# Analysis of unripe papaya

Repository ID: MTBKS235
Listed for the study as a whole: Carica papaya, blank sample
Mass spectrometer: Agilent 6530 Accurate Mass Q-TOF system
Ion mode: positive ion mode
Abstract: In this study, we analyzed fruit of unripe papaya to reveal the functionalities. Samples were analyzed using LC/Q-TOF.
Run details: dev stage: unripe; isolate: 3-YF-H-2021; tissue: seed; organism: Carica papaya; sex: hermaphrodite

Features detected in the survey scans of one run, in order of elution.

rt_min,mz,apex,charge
2.09,218.098,1.2e3,-
2.10,135.082,2.8e3,-
2.10,349.077,1.4e3,-
2.10,199.094,1.4e3,-
2.10,216.979,1.2e3,-
2.10,186.967,1.2e3,-
2.10,191.039,2.8e3,-
2.11,157.095,2.1e3,-
2.11,397.042,1.6e3,-
2.11,286.088,1.3e3,-
2.11,213.061,2.7e3,-
2.11,621.222,1.6e3,-
2.11,182.096,1.3e3,-
2.11,425.171,3.2e3,1
2.11,539.189,3.0e3,-
2.11,168.060,1.8e3,-
2.11,349.071,1.6e3,-
2.11,481.078,1.5e3,-
2.11,301.137,1.5e3,-
2.11,261.102,1.3e3,-
2.11,286.101,1.2e3,-
2.11,558.199,1.2e3,-
2.12,513.119,1.9e3,1
2.12,176.214,1.9e3,-
2.12,649.260,2.8e3,1
2.12,158.080,2.0e3,-
2.12,236.110,1.5e3,-
2.12,114.089,1.5e3,-
2.12,571.135,1.3e3,-
2.13,349.205,3.4e3,-
2.13,244.091,3.2e3,-
2.13,326.113,2.6e3,-
2.13,487.196,1.8e3,1
2.13,301.017,1.5e3,-
2.13,363.110,1.3e3,-
2.13,214.053,1.2e3,-
2.13,481.071,1.5e3,-
2.13,339.091,1.3e3,-
2.13,226.077,1.2e3,-
2.14,261.038,1.8e3,-
2.14,663.238,1.2e3,-
2.14,164.071,1.5e3,-
2.14,280.995,1.3e3,-
2.14,599.271,1.2e3,-
2.14,479.037,1.2e3,-
2.15,205.042,1.9e3,-
2.15,252.104,1.6e3,-
2.15,243.089,1.2e3,-
2.15,303.061,1.7e3,-
2.15,206.097,1.4e3,-
2.16,129.018,2.2e3,-
2.16,288.089,1.7e3,-
2.16,261.107,1.3e3,-
2.16,296.266,1.3e3,-
2.16,330.139,1.2e3,-
2.16,232.123,2.1e3,-
2.16,142.046,1.8e3,-
2.16,301.012,1.7e3,-
2.16,190.140,1.4e3,-
2.16,330.133,1.3e3,-
2.16,413.109,1.6e3,-
2.16,168.056,1.4e3,-
2.17,248.112,2.4e3,-
2.17,253.116,1.9e3,-
2.17,265.019,1.5e3,-
2.17,311.129,1.2e3,-
2.17,129.054,3.9e3,-
2.17,273.089,3.0e3,-
2.17,282.110,1.8e3,-
2.17,320.147,1.5e3,-
2.18,427.090,1.2e3,-
2.18,411.091,1.6e3,-
2.18,206.101,1.5e3,-
2.18,279.058,1.4e3,-
2.18,124.036,3.2e3,-
2.18,506.167,3.2e3,1
2.18,219.094,1.9e3,-
2.18,228.105,1.9e3,-
2.18,203.103,1.8e3,-
2.18,264.073,1.5e3,-
2.18,125.019,1.4e3,-
2.18,117.064,1.4e3,-
2.18,202.998,1.2e3,-
2.19,307.138,2.7e3,-
2.19,301.016,1.5e3,-
2.19,144.060,1.4e3,-
2.19,140.063,1.2e3,-
2.19,151.075,1.6e3,-
2.19,400.089,1.3e3,-
2.20,222.062,1.6e3,-
2.20,292.112,1.3e3,-
2.20,128.068,3.1e3,-
2.20,248.112,2.3e3,-
2.21,143.030,3.6e3,-
2.21,288.200,2.0e3,-
2.21,267.122,1.8e3,-
2.21,326.118,1.4e3,-
2.21,275.117,1.3e3,-
2.21,394.178,2.3e3,-
2.21,273.095,2.1e3,-
2.21,247.042,2.0e3,-
2.21,358.131,1.9e3,-
2.21,234.095,1.3e3,-
2.21,265.023,1.9e3,-
2.21,243.091,1.6e3,-
2.21,112.005,1.6e3,-
2.21,408.096,1.5e3,-
2.22,205.115,3.5e3,-
2.22,232.118,3.3e3,-
2.22,109.030,1.6e3,-
2.22,162.106,1.3e3,-
2.22,205.116,3.9e3,-
2.22,274.096,1.4e3,-
2.22,193.925,1.2e3,-
2.23,217.116,3.9e3,-
2.23,361.154,1.8e3,-
2.23,271.088,1.7e3,-
2.23,125.069,1.7e3,-
2.23,199.061,1.4e3,-
2.23,274.183,1.2e3,-
2.23,394.181,2.4e3,-
2.23,264.082,1.9e3,-
2.23,233.045,2.2e3,-
2.23,273.099,1.4e3,-
2.23,190.047,1.2e3,-
2.23,153.032,1.2e3,-
2.24,161.040,3.9e3,-
2.24,301.114,2.4e3,-
2.24,301.023,1.5e3,-
2.24,157.999,1.2e3,-
2.24,367.167,3.3e3,-
2.24,123.011,1.8e3,-
2.24,124.030,1.5e3,-
2.24,259.093,1.3e3,-
2.25,111.009,1.5e3,-
2.25,351.173,2.0e3,-
2.25,394.176,1.7e3,-
2.25,217.062,1.3e3,-
2.25,128.951,1.3e3,-
2.25,177.039,1.2e3,-
2.26,187.106,2.9e3,-
2.26,179.052,1.5e3,-
2.26,112.038,2.4e3,-
2.26,245.100,1.3e3,-
2.27,97.968,2.1e3,-
2.27,233.049,2.0e3,-
2.27,125.985,1.7e3,-
2.27,265.093,1.7e3,-
2.27,211.073,1.5e3,-
2.28,193.066,2.1e3,-
2.28,300.124,1.7e3,-
2.28,218.132,1.7e3,-
2.28,122.963,1.5e3,-
2.28,144.062,1.2e3,-
2.28,314.106,2.4e3,-
2.28,356.116,1.2e3,-
2.28,151.034,2.7e3,-
2.28,287.109,1.9e3,-
2.28,119.033,1.8e3,-
2.28,231.055,1.5e3,-
2.28,158.002,1.4e3,-
2.28,276.112,1.3e3,-
2.29,232.043,3.4e3,-
2.29,231.130,1.3e3,-
2.29,130.967,1.2e3,-
2.29,158.967,3.8e3,-
2.29,126.054,3.7e3,-
2.29,250.072,3.0e3,-
2.29,168.052,2.0e3,-
2.29,368.152,1.8e3,-
2.29,149.952,1.5e3,-
2.29,226.061,1.2e3,-
2.30,246.140,2.9e3,-
2.30,254.111,1.8e3,-
2.30,283.133,1.2e3,-
2.30,161.976,1.6e3,-
2.30,84.959,1.4e3,-
2.30,187.141,3.3e3,-
2.30,160.097,1.6e3,-
2.30,335.144,1.3e3,-
2.31,450.253,1.4e3,-
2.31,241.079,1.9e3,-
2.32,408.096,2.7e3,-
2.32,241.076,1.9e3,-
2.32,216.624,1.7e3,-
2.32,664.163,2.8e3,1
2.32,391.070,2.1e3,-
2.32,144.099,2.0e3,-
2.33,217.018,1.3e3,-
2.33,160.129,1.3e3,-
2.33,240.074,3.7e3,-
2.33,460.199,2.7e3,1
2.33,269.113,2.4e3,-
2.33,365.157,1.9e3,-
2.33,95.012,1.8e3,-
2.33,203.135,1.8e3,-
2.33,168.058,1.7e3,-
2.33,613.156,1.6e3,-
2.33,176.098,1.6e3,-
2.33,366.151,1.5e3,-
